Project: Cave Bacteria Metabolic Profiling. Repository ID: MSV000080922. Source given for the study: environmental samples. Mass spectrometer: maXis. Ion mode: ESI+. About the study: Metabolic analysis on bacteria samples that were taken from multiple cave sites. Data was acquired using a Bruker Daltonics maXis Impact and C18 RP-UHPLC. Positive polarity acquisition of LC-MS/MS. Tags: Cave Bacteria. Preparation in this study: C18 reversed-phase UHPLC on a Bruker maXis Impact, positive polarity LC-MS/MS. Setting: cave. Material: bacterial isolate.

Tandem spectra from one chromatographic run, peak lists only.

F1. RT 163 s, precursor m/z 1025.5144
strong (>30%): 230.1142
medium (5-30%): 571.3090 231.1160 572.3103 243.1335 329.1814
weak (<5%): 342.2021 215.1395 332.1439 573.3101

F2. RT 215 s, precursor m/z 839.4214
strong (>30%): 284.1245 643.3293 594.3245 365.2174 397.2078 337.2225 595.3177 496.2768
medium (5-30%): 230.1137 369.2124 609.3376 644.3326 155.0817 366.2221 183.1492 338.2259 245.1294 398.2130

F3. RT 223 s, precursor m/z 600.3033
strong (>30%): 201.1392 257.1288 132.0804 229.1340
medium (5-30%): 356.1817 211.1448 202.1409 258.1310 183.1494 600.3029 230.1356 166.0611 215.1395 164.0810 164.0460 249.1346 503.2521 277.1296

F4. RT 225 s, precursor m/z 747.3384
strong (>30%): 244.1658 747.3390 357.1116
medium (5-30%): 226.1545 147.1124 245.1684 358.1151 232.0632 129.1018
weak (<5%): 329.1157 217.1320 229.1540 260.0583 504.1818 391.2326 326.2069 130.0862 488.2859

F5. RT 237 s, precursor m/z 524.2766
strong (>30%): 474.7432 183.1490 197.1268 169.1328 227.1033 217.1299 344.1805 229.1537 110.0696 116.0691 130.0650 129.1032 120.0816 155.0830 98.0579 508.2452 475.2415 213.1216

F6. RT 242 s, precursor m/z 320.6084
strong (>30%): 308.0321 260.0115 278.0217 290.0198 245.9945 274.0977 190.0367 172.0264
medium (5-30%): 130.0655 248.0113 200.0720 228.1044 285.0859 275.1016 116.0723 171.0436 301.0521 227.9822

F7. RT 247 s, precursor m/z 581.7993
strong (>30%): 183.1524 263.1407 326.2118 581.7986 245.1281 171.1508 116.0690 229.1553 455.2608 217.1322 129.1027 120.0811 368.6770 284.1278 580.2684 215.1418 342.1831 213.1248

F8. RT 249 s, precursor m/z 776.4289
strong (>30%): 245.1152 583.3271
medium (5-30%): 230.1154 296.1977 725.4228 246.1179 455.2680 584.3278 342.1836 331.1635 197.1294 169.1340 626.3555 217.1358 229.1567 707.4128 726.4279 395.2669

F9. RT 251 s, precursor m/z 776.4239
strong (>30%): 245.1133 230.1138
medium (5-30%): 583.3226 342.1802 197.1273 725.4170 774.3783 246.1188 296.1968 169.1328 455.2665 120.0803 331.1606 626.3489 326.2053 726.4175 395.2628 244.1285

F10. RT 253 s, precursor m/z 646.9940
strong (>30%): 645.3195
medium (5-30%): 532.2375 428.2132 120.0796 331.1603 226.1182 462.2327 229.1549 342.1780 266.1248 195.1135 183.1488 533.2379 234.1079 211.1429 227.1039 278.1484 217.1337

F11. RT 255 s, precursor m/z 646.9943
strong (>30%): 428.2140 331.1593 229.1552 226.1198 645.3182 266.1238 183.1467 211.1427 120.0798 195.1129 558.2878 395.2281 296.1565 323.1745 616.8296 217.0794 126.0537 419.7200

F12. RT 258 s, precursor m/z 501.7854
strong (>30%): 229.1536 155.0813 116.0697 245.1280 136.0757 286.1722 185.1638 188.0715 195.1140 183.1456 399.2061 120.0812 217.1335 235.1065 268.1592 129.1034 383.2262 127.0862

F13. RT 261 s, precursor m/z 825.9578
strong (>30%): 344.1815 227.1046 583.3228 725.4159 197.1274 296.1952 244.1284 183.1481 707.4088 229.1545
medium (5-30%): 230.1139 245.1238 455.2609 395.2643 199.1071 169.1313 726.4163 342.1812

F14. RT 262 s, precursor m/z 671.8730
strong (>30%): 197.1291 296.1960 169.1335
medium (5-30%): 198.1300 297.2006 183.1472 229.1533 171.1503 199.1076 227.1001 211.1425 170.1382 367.2702 245.1108 344.1776 395.2665 245.1324 217.1329

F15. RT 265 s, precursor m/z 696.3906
strong (>30%): 245.1133 200.1389 583.3223
medium (5-30%): 342.1808 638.3488 455.2670 246.1165 228.1345 584.3254 120.0801 195.1126 229.1538 217.1334 355.1607 472.2897 155.1179 537.3005 126.0542

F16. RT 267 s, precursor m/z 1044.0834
strong (>30%): 245.1131
medium (5-30%): 583.3212 827.4266 828.4330 246.1156 584.3245 355.1598 342.1802 455.2634 1032.6097
weak (<5%): 472.2897 373.1712 829.4312 638.3494 486.2659 555.3271 1033.6061 865.4722

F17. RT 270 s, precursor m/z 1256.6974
strong (>30%): 245.1136 827.4263 583.3229 653.3622 828.4293
medium (5-30%): 1032.6080 654.3660 584.3238 373.1687 455.2600 829.4297 635.3468 636.3318 246.1149 522.2678 453.2437 340.1585 927.4973

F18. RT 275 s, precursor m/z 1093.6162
strong (>30%): 344.1809 926.4944
medium (5-30%): 583.3216 227.1025 345.1837 927.4946 472.2375 229.1180 247.1294 199.1062 928.5068 342.1795 455.2618 1032.6035 584.3236 638.3456 1033.6062 346.1821

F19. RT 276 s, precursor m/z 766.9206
strong (>30%): 409.2062 344.1811 583.3238 169.1331 508.2761 227.1030 381.2113 310.1389 455.2651 342.1797 480.2805
medium (5-30%): 245.1264 509.2783 410.2100 229.1547 197.1271 229.1178 584.3252

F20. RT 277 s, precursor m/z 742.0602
strong (>30%): 200.1386 183.1488 229.1522 211.1448 666.0172 155.1170 201.1234
medium (5-30%): 230.1085 666.3531 126.0556 215.1388 86.0923 326.2066 213.1206 228.1335 308.2004 496.2790 527.2803

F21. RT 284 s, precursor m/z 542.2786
strong (>30%): 229.1543 233.1378 183.1508 217.1319 213.0863 136.0761 116.0698 155.0827 475.2182 337.1631 358.1854 187.1076 120.0793 337.2232 245.1244 120.0568 533.2448 284.1581

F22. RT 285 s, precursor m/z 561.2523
strong (>30%): 561.2477 525.2569 525.7623 441.2182
medium (5-30%): 441.7146 454.2038 430.1846 183.1476 498.7239 476.2274 229.1574 526.2609 476.7281 547.2502 394.1920 217.1361 310.1480 394.6933

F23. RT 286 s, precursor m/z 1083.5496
strong (>30%): 1083.5514
medium (5-30%): 365.2148 1055.5428 337.2232 229.1514 676.3653 719.3337 577.2889 839.4235 609.3428 245.1176 1065.5078 742.3810 326.2093 217.1330 811.4216 654.2507 315.1339

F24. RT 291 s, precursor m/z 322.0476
strong (>30%): 308.0314 278.0213 290.0222 260.0112 322.0482
medium (5-30%): 245.9967 230.0000 130.1571 186.0086 248.0108 227.9874 230.9807 299.0907 215.0337 201.0188 279.0220 261.0138 215.9857

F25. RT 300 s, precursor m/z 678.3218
strong (>30%): 325.1273 353.1226 183.1487 211.1429
medium (5-30%): 116.0692 326.2066 354.1284 229.1562 258.0494 212.1440 450.1690 527.2746 451.1743 326.1304 230.0559 120.0631 327.2032 129.1027

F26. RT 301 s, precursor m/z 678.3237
strong (>30%): 325.1281 211.1429 353.1241 183.1497 258.0513
medium (5-30%): 184.1493 450.1708 213.1214 116.0702 326.1998 240.0402 327.1414 212.1430 259.0550 297.1235 326.1324 110.0739 323.1663

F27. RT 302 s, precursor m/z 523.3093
strong (>30%): 309.1829 129.1029 116.0690 169.1324 172.0942 133.0857
medium (5-30%): 247.0870 392.1907 368.2056 404.0854 152.0585 409.2283 286.0820 292.1489 451.5000 226.1170 514.0594 159.0670

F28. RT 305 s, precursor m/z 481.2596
strong (>30%): 481.2620
medium (5-30%): 157.1090 331.2222 320.1182 172.0961 110.8860 399.1494 87.0451 273.0968 345.2023 314.2134 60.9293 186.1147 88.0383 111.0556 120.0863 455.0419 141.1052

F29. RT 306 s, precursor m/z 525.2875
strong (>30%): 525.2869
medium (5-30%): 314.1641 183.1480 264.1117 299.0453 263.1728 299.1450 413.2550 129.1013 387.1366 269.1234 110.0722 99.0895 470.7239 156.0776 266.1310 516.2563 246.0803

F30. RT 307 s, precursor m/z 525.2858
strong (>30%): 525.2875
medium (5-30%): 264.1096 172.0924 130.0849 444.2476 120.0783 183.1538 86.1001 94.0733 116.0652 127.0579 209.0924 422.6670 209.0293 296.1000 314.1726 488.7175 146.1027
